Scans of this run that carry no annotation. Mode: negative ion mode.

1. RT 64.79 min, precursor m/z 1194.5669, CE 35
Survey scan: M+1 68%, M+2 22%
- 553.843 : 154
- 612.216 : 183
- 1107.405 : 144
- 1133.284 : 480
- 1151.518 : 847
- 1158.702 : 210
- 1177.395 : 999

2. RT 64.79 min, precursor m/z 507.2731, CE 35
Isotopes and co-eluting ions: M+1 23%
- 226.986 : 31
- 279.226 : 999
- 415.228 : 39
- 489.121 : 32

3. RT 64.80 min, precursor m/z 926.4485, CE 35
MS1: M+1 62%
- 292.281 : 60
- 310.215 : 32
- 327.142 : 320
- 351.205 : 33
- 352.290 : 38
- 401.372 : 23
- 424.412 : 28
- 515.471 : 23
- 523.226 : 36
- 545.428 : 235
- 546.085 : 68
- 563.347 : 143
- 571.389 : 154
- 589.383 : 45
- 650.404 : 42
- 676.239 : 22
- 678.655 : 26
- 684.936 : 35
- 694.343 : 70
- 795.492 : 101
- 821.402 : 559
- 825.579 : 25
- 829.836 : 31
- 839.440 : 784
- 865.391 : 64
- 882.338 : 233
- 908.414 : 999
- 909.581 : 54

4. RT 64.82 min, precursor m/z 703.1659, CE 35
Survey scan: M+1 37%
- 452.380 : 25
- 616.320 : 28
- 659.194 : 203
- 660.187 : 999

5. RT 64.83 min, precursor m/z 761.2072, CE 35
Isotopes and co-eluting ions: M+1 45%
- 269.092 : 88
- 410.262 : 106
- 427.203 : 310
- 428.359 : 295
- 470.343 : 96
- 472.117 : 83
- 473.260 : 116
- 474.510 : 131
- 510.193 : 77
- 571.331 : 209
- 572.221 : 682
- 573.416 : 193
- 574.292 : 530
- 615.153 : 348
- 616.213 : 999
- 617.433 : 143
- 618.147 : 354
- 621.404 : 267
- 656.353 : 166
- 660.245 : 88
- 699.982 : 107
- 715.433 : 104
- 716.383 : 156
- 717.358 : 152
- 718.194 : 209
- 730.538 : 72
- 743.460 : 239
- 744.440 : 71

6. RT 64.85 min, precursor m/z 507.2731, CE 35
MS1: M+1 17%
- 153.080 : 28
- 227.084 : 24
- 279.219 : 999
- 415.156 : 52
- 461.241 : 24
- 463.491 : 29
- 488.891 : 29

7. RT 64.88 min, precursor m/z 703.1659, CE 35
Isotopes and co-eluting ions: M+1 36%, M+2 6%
- 450.889 : 45
- 452.159 : 42
- 616.374 : 38
- 658.935 : 124
- 660.095 : 999
- 671.360 : 47

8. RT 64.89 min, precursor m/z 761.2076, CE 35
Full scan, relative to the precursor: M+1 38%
- 409.189 : 83
- 410.317 : 150
- 427.235 : 232
- 428.178 : 549
- 452.244 : 50
- 469.234 : 74
- 470.289 : 121
- 472.312 : 91
- 509.305 : 97
- 510.369 : 68
- 571.071 : 346
- 572.231 : 782
- 573.251 : 290
- 574.252 : 681
- 598.118 : 94
- 615.365 : 639
- 616.159 : 999
- 617.034 : 189
- 617.980 : 310
- 621.519 : 116
- 656.396 : 277
- 659.875 : 92
- 683.963 : 48
- 715.509 : 114
- 717.625 : 236
- 718.313 : 208
- 743.457 : 190
- 744.394 : 137

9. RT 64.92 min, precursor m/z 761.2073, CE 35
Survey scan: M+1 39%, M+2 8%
- 409.251 : 180
- 427.309 : 452
- 451.203 : 127
- 453.171 : 86
- 469.179 : 129
- 471.152 : 57
- 473.235 : 26
- 491.093 : 22
- 495.254 : 36
- 509.228 : 154
- 535.280 : 23
- 570.623 : 73
- 571.235 : 645
- 573.265 : 595
- 597.048 : 23
- 615.265 : 999
- 617.083 : 496
- 621.458 : 94
- 655.317 : 265
- 659.309 : 72
- 699.099 : 64
- 715.667 : 55
- 717.117 : 266
- 743.499 : 27

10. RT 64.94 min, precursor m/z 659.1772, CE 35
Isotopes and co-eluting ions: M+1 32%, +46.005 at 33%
- 391.222 : 52
- 403.352 : 21
- 451.122 : 999
- 469.098 : 38
- 495.418 : 86
- 512.882 : 92
- 519.654 : 33
- 539.440 : 47
- 582.711 : 40
- 583.364 : 165
- 585.608 : 21
- 591.189 : 28
- 595.135 : 35
- 596.613 : 20
- 613.423 : 96
- 615.077 : 445
- 622.412 : 22
- 623.599 : 23
- 626.197 : 27
- 627.266 : 254
- 628.635 : 33
- 630.891 : 30
- 637.302 : 40
- 641.133 : 200
- 643.344 : 37
- 644.328 : 31

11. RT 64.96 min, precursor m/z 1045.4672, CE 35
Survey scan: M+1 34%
- 379.213 : 393
- 425.490 : 127
- 528.373 : 481
- 692.165 : 300
- 714.461 : 198
- 739.762 : 298
- 761.196 : 270
- 822.177 : 99
- 839.337 : 215
- 853.582 : 300
- 865.146 : 185
- 882.927 : 310
- 915.058 : 285
- 935.483 : 607
- 958.583 : 285
- 977.926 : 266
- 980.518 : 295
- 983.551 : 214
- 985.488 : 257
- 1001.657 : 561
- 1014.906 : 142
- 1026.674 : 127
- 1027.688 : 999

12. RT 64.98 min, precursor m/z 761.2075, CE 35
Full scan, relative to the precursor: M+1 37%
- 409.152 : 111
- 427.152 : 450
- 451.242 : 102
- 453.217 : 64
- 469.188 : 162
- 471.113 : 67
- 509.341 : 113
- 535.165 : 25
- 571.108 : 639
- 573.243 : 611
- 615.142 : 999
- 616.553 : 23
- 617.230 : 419
- 655.250 : 139
- 659.214 : 64
- 699.074 : 36
- 715.600 : 20
- 717.163 : 214
- 743.514 : 21

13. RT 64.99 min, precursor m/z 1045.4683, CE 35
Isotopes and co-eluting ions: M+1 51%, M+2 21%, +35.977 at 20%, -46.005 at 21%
- 482.300 : 391
- 545.223 : 226
- 631.236 : 306
- 655.937 : 609
- 715.550 : 837
- 838.981 : 167
- 895.126 : 652
- 912.960 : 345
- 913.671 : 662
- 963.950 : 228
- 969.645 : 213
- 980.964 : 756
- 999.688 : 275
- 1001.418 : 999
- 1017.504 : 209
- 1027.425 : 229
- 1029.892 : 182

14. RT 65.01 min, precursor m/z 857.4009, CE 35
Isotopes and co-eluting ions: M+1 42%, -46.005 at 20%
- 297.341 : 128
- 344.280 : 128
- 418.432 : 72
- 447.226 : 183
- 527.302 : 84
- 528.059 : 85
- 535.707 : 120
- 545.782 : 149
- 575.400 : 193
- 587.174 : 106
- 606.140 : 150
- 612.922 : 211
- 637.217 : 99
- 677.245 : 187
- 725.343 : 356
- 753.654 : 224
- 769.451 : 104
- 770.566 : 999
- 772.509 : 206
- 784.950 : 63
- 793.741 : 71
- 811.079 : 540
- 813.165 : 478
- 814.372 : 56
- 825.272 : 70
- 826.960 : 106
- 839.304 : 463

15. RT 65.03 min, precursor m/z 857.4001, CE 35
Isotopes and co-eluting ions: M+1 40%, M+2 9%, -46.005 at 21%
- 250.135 : 169
- 414.897 : 226
- 527.555 : 175
- 545.115 : 118
- 563.230 : 91
- 605.109 : 90
- 608.953 : 160
- 646.068 : 102
- 679.522 : 224
- 681.459 : 570
- 709.231 : 81
- 713.046 : 142
- 725.044 : 117
- 744.654 : 90
- 766.814 : 430
- 770.199 : 81
- 770.854 : 291
- 771.697 : 145
- 777.767 : 118
- 778.860 : 346
- 810.757 : 256
- 811.980 : 90
- 813.471 : 999
- 814.128 : 126
- 821.262 : 564
- 826.824 : 164
- 839.378 : 289

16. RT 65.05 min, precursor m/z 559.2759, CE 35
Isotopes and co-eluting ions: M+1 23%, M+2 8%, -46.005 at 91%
- 235.055 : 29
- 397.363 : 27
- 473.462 : 39
- 513.311 : 999
- 515.015 : 153
- 541.346 : 85

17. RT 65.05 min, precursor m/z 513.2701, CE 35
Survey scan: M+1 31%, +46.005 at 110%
- 148.949 : 63
- 163.049 : 521
- 187.212 : 27
- 201.031 : 60
- 203.979 : 26
- 210.207 : 49
- 231.239 : 69
- 323.310 : 37
- 325.320 : 91
- 349.189 : 999
- 351.280 : 36
- 357.281 : 32
- 367.022 : 47
- 403.379 : 56
- 423.221 : 78
- 424.741 : 60
- 433.356 : 42
- 438.380 : 29
- 444.312 : 59
- 455.476 : 65
- 467.379 : 103
- 469.255 : 504
- 471.502 : 32
- 480.812 : 26
- 481.439 : 29
- 493.443 : 48
- 495.406 : 174
- 496.453 : 36

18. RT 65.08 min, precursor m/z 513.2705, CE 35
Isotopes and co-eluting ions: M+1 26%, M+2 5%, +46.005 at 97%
- 144.973 : 32
- 148.884 : 58
- 161.027 : 25
- 163.015 : 515
- 190.996 : 83
- 206.959 : 29
- 217.171 : 40
- 234.887 : 24
- 250.791 : 114
- 289.336 : 47
- 291.259 : 64
- 316.010 : 29
- 349.173 : 999
- 368.334 : 26
- 425.075 : 51
- 429.444 : 32
- 433.485 : 22
- 443.210 : 29
- 467.112 : 103
- 469.181 : 339
- 470.289 : 52
- 478.201 : 26
- 479.912 : 34
- 486.344 : 21
- 493.159 : 33
- 494.800 : 42
- 495.428 : 64
- 499.350 : 39

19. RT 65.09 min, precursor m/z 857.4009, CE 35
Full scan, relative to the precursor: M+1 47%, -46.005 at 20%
- 413.996 : 361
- 504.113 : 187
- 528.175 : 137
- 541.798 : 86
- 565.173 : 174
- 572.287 : 208
- 662.429 : 160
- 705.969 : 207
- 726.413 : 999
- 735.224 : 135
- 769.751 : 297
- 771.270 : 124
- 790.174 : 234
- 793.757 : 536
- 796.215 : 150
- 811.653 : 199
- 812.308 : 173
- 814.240 : 741
- 831.057 : 197
- 839.482 : 149
- 840.602 : 415
- 841.605 : 648

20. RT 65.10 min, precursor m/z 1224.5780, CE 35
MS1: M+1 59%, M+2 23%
- 601.318 : 97
- 697.039 : 66
- 881.966 : 62
- 889.045 : 123
- 951.019 : 67
- 1032.924 : 100
- 1095.290 : 232
- 1144.561 : 412
- 1162.111 : 429
- 1162.815 : 72
- 1188.339 : 550
- 1205.398 : 44
- 1206.434 : 999

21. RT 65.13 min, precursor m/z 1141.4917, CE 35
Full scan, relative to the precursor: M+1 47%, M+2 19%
- 807.914 : 27
- 808.533 : 141
- 834.388 : 32
- 868.328 : 999
- 952.447 : 45
- 979.547 : 21
- 1012.368 : 396
- 1048.473 : 83
- 1062.344 : 33
- 1063.420 : 96
- 1079.384 : 39
- 1080.623 : 40
- 1081.418 : 172
- 1122.717 : 70
- 1123.419 : 762

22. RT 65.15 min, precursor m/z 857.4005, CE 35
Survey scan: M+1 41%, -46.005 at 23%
- 306.032 : 235
- 341.422 : 258
- 433.494 : 788
- 451.393 : 660
- 491.230 : 212
- 527.334 : 258
- 546.205 : 368
- 582.369 : 840
- 612.116 : 463
- 680.337 : 282
- 732.346 : 168
- 751.555 : 862
- 754.184 : 211
- 755.166 : 471
- 771.383 : 673
- 774.272 : 447
- 792.502 : 794
- 797.684 : 489
- 804.254 : 674
- 812.142 : 952
- 814.230 : 998
- 840.466 : 999
- 852.894 : 328

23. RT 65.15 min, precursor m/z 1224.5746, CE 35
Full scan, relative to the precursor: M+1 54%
- 657.282 : 101
- 829.003 : 189
- 889.327 : 63
- 915.046 : 71
- 924.322 : 66
- 984.365 : 274
- 1000.079 : 157
- 1002.408 : 97
- 1004.469 : 92
- 1032.932 : 137
- 1043.466 : 110
- 1082.873 : 71
- 1095.610 : 122
- 1100.147 : 164
- 1105.390 : 61
- 1144.479 : 58
- 1162.579 : 999
- 1171.711 : 141
- 1180.157 : 124
- 1188.279 : 421
- 1192.420 : 81
- 1206.545 : 753

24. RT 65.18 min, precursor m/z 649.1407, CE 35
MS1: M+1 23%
- 313.169 : 27
- 589.140 : 25
- 600.186 : 22
- 603.749 : 42
- 605.174 : 999
- 612.966 : 30
- 630.104 : 23

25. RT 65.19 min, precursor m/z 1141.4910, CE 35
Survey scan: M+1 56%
- 807.868 : 22
- 808.479 : 147
- 868.265 : 999
- 952.360 : 36
- 955.544 : 25
- 1012.360 : 363
- 1048.326 : 74
- 1062.670 : 49
- 1063.558 : 45
- 1079.346 : 22
- 1080.710 : 44
- 1081.447 : 215
- 1097.416 : 22
- 1123.289 : 736

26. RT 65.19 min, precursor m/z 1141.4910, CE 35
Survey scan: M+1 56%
- 808.416 : 69
- 809.361 : 136
- 868.323 : 300
- 869.397 : 939
- 953.517 : 24
- 1005.733 : 20
- 1012.679 : 155
- 1013.445 : 419
- 1049.287 : 122
- 1063.520 : 21
- 1064.468 : 73
- 1080.458 : 58
- 1081.336 : 57
- 1082.461 : 277
- 1097.571 : 28
- 1098.380 : 56
- 1124.426 : 999
- 1125.254 : 21

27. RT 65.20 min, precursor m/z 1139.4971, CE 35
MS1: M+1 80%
- 806.432 : 146
- 834.296 : 36
- 848.270 : 20
- 866.382 : 999
- 950.424 : 56
- 1010.478 : 375
- 1033.512 : 22
- 1046.340 : 70
- 1060.475 : 32
- 1061.387 : 45
- 1077.508 : 45
- 1079.381 : 210
- 1103.248 : 23
- 1121.348 : 580

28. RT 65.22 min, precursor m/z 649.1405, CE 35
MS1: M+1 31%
- 605.188 : 999
- 616.581 : 26

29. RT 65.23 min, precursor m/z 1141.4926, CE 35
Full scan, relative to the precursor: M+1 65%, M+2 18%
- 808.346 : 94
- 809.496 : 211
- 835.293 : 22
- 868.296 : 413
- 869.439 : 999
- 953.549 : 33
- 956.379 : 33
- 1012.521 : 95
- 1013.471 : 350
- 1049.222 : 82
- 1063.405 : 45
- 1064.464 : 38
- 1080.636 : 58
- 1081.873 : 119
- 1082.476 : 261
- 1097.276 : 21
- 1098.565 : 31
- 1106.373 : 23
- 1123.849 : 330
- 1124.565 : 799

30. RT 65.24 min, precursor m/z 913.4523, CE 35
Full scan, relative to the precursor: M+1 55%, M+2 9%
- 278.342 : 38
- 296.359 : 57
- 314.301 : 226
- 340.049 : 45
- 532.270 : 64
- 550.326 : 122
- 558.244 : 27
- 663.472 : 30
- 681.292 : 35
- 751.294 : 42
- 760.022 : 32
- 782.344 : 165
- 808.307 : 29
- 826.382 : 999
- 852.385 : 129
- 869.416 : 199
- 895.334 : 170

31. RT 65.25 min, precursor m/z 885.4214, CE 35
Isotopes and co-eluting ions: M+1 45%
- 268.184 : 45
- 286.085 : 32
- 486.226 : 84
- 504.273 : 222
- 736.159 : 195
- 754.245 : 44
- 768.402 : 77
- 780.294 : 62
- 798.429 : 177
- 811.393 : 31
- 822.352 : 37
- 823.348 : 583
- 837.252 : 36
- 841.316 : 86
- 855.327 : 999
- 856.025 : 27
- 867.371 : 877

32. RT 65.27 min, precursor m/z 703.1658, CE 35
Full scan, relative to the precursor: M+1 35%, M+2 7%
- 451.241 : 45
- 615.267 : 35
- 617.061 : 21
- 659.059 : 999

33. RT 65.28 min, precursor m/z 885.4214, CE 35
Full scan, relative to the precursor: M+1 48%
- 268.268 : 64
- 486.326 : 39
- 504.287 : 190
- 591.277 : 26
- 736.318 : 247
- 754.384 : 59
- 768.341 : 75
- 780.472 : 40
- 797.694 : 27
- 798.469 : 177
- 811.314 : 26
- 823.342 : 579
- 837.387 : 43
- 841.010 : 84
- 841.624 : 45
- 855.456 : 999
- 866.674 : 78
- 867.277 : 724

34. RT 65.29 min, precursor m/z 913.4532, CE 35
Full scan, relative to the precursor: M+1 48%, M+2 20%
- 296.288 : 43
- 314.086 : 254
- 340.080 : 32
- 532.283 : 84
- 550.402 : 194
- 576.255 : 42
- 594.431 : 40
- 637.495 : 23
- 663.205 : 71
- 681.297 : 44
- 751.487 : 22
- 782.335 : 212
- 792.276 : 28
- 808.277 : 33
- 826.430 : 999
- 852.366 : 80
- 869.390 : 169
- 895.358 : 168

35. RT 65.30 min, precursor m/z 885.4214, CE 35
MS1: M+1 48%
- 268.245 : 48
- 269.227 : 41
- 486.442 : 24
- 487.213 : 24
- 504.249 : 68
- 505.297 : 143
- 591.177 : 22
- 736.062 : 25
- 737.400 : 234
- 755.098 : 72
- 769.495 : 117
- 780.743 : 26
- 799.160 : 150
- 812.671 : 28
- 823.841 : 55
- 824.536 : 361
- 838.458 : 36
- 842.252 : 102
- 856.324 : 999
- 868.303 : 798

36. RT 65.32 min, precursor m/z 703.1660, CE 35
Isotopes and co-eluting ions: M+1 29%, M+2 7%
- 451.230 : 49
- 615.083 : 27
- 617.081 : 32
- 659.144 : 999

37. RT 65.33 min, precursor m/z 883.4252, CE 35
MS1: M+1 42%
- 266.086 : 43
- 484.325 : 42
- 502.269 : 305
- 633.365 : 31
- 722.198 : 26
- 734.331 : 323
- 766.352 : 61
- 778.462 : 31
- 796.424 : 175
- 809.481 : 34
- 821.348 : 497
- 835.389 : 96
- 839.399 : 121
- 853.424 : 999
- 865.413 : 828

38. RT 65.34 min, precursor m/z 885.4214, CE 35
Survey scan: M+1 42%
- 268.225 : 59
- 342.089 : 22
- 486.301 : 23
- 504.194 : 73
- 505.286 : 84
- 609.099 : 21
- 736.331 : 85
- 737.289 : 204
- 755.452 : 36
- 768.841 : 40
- 781.258 : 58
- 799.485 : 95
- 811.723 : 23
- 823.229 : 23
- 824.306 : 357
- 825.349 : 21
- 838.469 : 29
- 842.336 : 119
- 855.920 : 196
- 856.528 : 837
- 868.341 : 999

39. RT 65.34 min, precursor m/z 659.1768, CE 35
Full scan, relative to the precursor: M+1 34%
- 331.045 : 22
- 391.246 : 28
- 433.278 : 26
- 451.263 : 999
- 495.124 : 91
- 513.073 : 150
- 614.632 : 59
- 615.327 : 418
- 627.216 : 135
- 640.376 : 28
- 641.267 : 45

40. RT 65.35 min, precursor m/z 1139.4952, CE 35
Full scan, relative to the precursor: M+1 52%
- 806.392 : 199
- 834.423 : 68
- 848.479 : 21
- 865.885 : 157
- 866.558 : 999
- 950.312 : 75
- 953.388 : 22
- 977.322 : 26
- 986.462 : 24
- 1010.336 : 320
- 1010.998 : 21
- 1033.490 : 20
- 1046.397 : 78
- 1060.664 : 39
- 1061.394 : 144
- 1077.436 : 42
- 1078.371 : 47
- 1079.501 : 247
- 1121.338 : 979

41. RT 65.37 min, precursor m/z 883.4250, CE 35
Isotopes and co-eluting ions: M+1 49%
- 249.251 : 30
- 266.183 : 45
- 484.266 : 29
- 502.334 : 251
- 621.044 : 24
- 657.449 : 33
- 734.310 : 380
- 752.460 : 87
- 766.305 : 34
- 778.392 : 46
- 796.463 : 159
- 809.422 : 20
- 821.335 : 648
- 835.368 : 50
- 839.124 : 110
- 853.352 : 888
- 860.641 : 22
- 865.456 : 999
- 866.391 : 20

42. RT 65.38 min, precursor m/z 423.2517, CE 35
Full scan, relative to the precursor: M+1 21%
- 255.231 : 999

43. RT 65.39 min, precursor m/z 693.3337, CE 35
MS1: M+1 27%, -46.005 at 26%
- 336.173 : 20
- 397.136 : 82
- 415.125 : 42
- 534.033 : 29
- 541.242 : 20
- 549.218 : 23
- 607.328 : 75
- 616.984 : 49
- 646.705 : 154
- 647.318 : 999
- 649.011 : 42
- 663.409 : 55
- 674.481 : 23
- 675.305 : 73

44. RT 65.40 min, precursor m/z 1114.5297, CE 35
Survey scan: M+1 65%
- 823.413 : 47
- 840.033 : 20
- 841.364 : 999
- 928.410 : 52
- 941.449 : 31
- 966.979 : 21
- 985.471 : 356
- 1021.558 : 56
- 1052.503 : 20
- 1070.422 : 72
- 1095.770 : 47
- 1096.471 : 730

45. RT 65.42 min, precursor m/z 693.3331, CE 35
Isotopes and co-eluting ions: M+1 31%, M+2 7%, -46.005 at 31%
- 397.218 : 89
- 415.213 : 25
- 636.423 : 30
- 647.215 : 999
- 674.603 : 29

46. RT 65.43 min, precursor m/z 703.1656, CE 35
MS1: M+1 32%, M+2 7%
- 451.165 : 29
- 452.053 : 38
- 615.450 : 24
- 616.246 : 26
- 618.203 : 40
- 659.093 : 613
- 660.110 : 999

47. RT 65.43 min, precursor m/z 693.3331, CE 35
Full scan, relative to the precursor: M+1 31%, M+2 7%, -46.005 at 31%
- 256.302 : 22
- 397.216 : 79
- 417.410 : 23
- 458.161 : 25
- 468.196 : 29
- 563.062 : 26
- 575.217 : 36
- 602.703 : 26
- 616.720 : 32
- 619.863 : 39
- 648.173 : 999
- 650.409 : 21

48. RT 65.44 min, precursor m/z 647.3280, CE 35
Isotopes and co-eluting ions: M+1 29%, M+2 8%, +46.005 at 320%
- 235.112 : 54
- 249.310 : 51
- 253.080 : 54
- 287.017 : 32
- 305.222 : 30
- 397.181 : 999
- 415.272 : 463
- 587.112 : 80
- 605.177 : 47

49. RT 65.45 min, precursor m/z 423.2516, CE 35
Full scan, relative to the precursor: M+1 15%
- 255.261 : 999

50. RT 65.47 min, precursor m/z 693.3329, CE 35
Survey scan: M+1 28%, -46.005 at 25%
- 311.195 : 22
- 397.366 : 65
- 398.176 : 73
- 413.122 : 21
- 427.312 : 33
- 443.370 : 35
- 622.233 : 23
- 633.418 : 56
- 639.297 : 38
- 647.428 : 285
- 648.307 : 999
- 675.736 : 33
- 676.358 : 81
- 685.379 : 29

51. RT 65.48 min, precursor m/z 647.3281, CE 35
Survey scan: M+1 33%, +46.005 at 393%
- 235.048 : 57
- 253.132 : 60
- 287.155 : 28
- 305.211 : 21
- 397.257 : 999
- 415.222 : 445
- 629.170 : 30

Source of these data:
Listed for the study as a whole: Petroselinum crispum, blank sample
Mass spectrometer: LTQ-FT (Thermo Fisher Scientific)
Sample: cultivar: Paramount; treatment: greenhouse grown, 34S labeled; tissue: shoot
Study: LC-MS analysis of parsley
Accession: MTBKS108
